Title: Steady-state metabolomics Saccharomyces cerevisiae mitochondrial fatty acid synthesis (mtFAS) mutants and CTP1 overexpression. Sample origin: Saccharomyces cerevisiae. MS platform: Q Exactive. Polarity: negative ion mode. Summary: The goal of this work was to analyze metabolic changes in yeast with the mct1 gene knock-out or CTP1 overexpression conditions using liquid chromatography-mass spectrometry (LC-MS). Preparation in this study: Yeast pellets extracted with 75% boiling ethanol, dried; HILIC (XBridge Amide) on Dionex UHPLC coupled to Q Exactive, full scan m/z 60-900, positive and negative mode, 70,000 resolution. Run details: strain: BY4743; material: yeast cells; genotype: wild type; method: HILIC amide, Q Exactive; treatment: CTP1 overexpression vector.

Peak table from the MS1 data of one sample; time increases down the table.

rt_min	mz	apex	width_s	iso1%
3.89	187.074	6.0e6	2	-
3.89	111.020	6.0e6	2	-
3.89	212.058	6.0e6	2	-
3.89	172.052	5.9e6	2	-
3.89	108.057	5.7e6	2	-
3.89	132.021	5.7e6	2	-
3.89	201.090	5.6e6	2	-
3.89	138.068	5.5e6	2	-
3.89	227.069	5.5e6	2	-
3.89	135.032	5.5e6	2	-
3.89	203.058	5.5e6	2	-
3.89	135.020	5.4e6	2	-
3.89	253.084	5.4e6	2	-
3.89	243.100	5.3e6	2	-
3.89	255.100	5.3e6	2	-
3.89	138.031	5.3e6	2	-
3.89	81.046	5.2e6	2	-
3.89	189.042	5.2e6	2	-
3.89	165.078	5.2e6	2	-
3.89	238.085	5.1e6	2	-
3.89	134.073	5.0e6	2	-
3.89	176.058	4.9e6	2	-
3.89	177.042	4.8e6	2	-
3.89	268.095	4.8e6	2	-
3.89	191.094	4.6e6	2	-
3.89	125.036	4.6e6	2	-
3.89	251.105	4.6e6	2	-
3.89	197.058	4.5e6	2	-
3.89	230.068	4.5e6	2	-
3.89	190.062	4.4e6	2	-
3.89	178.062	4.4e6	2	-
3.89	151.063	4.4e6	2	-
3.89	230.105	4.4e6	2	-
3.89	174.042	4.4e6	2	-
3.89	239.069	4.4e6	2	-
3.89	152.047	4.3e6	4	-
3.89	232.084	4.3e6	2	-
3.89	186.042	4.3e6	2	-
3.89	218.068	4.3e6	2	-
3.89	267.100	4.1e6	2	-
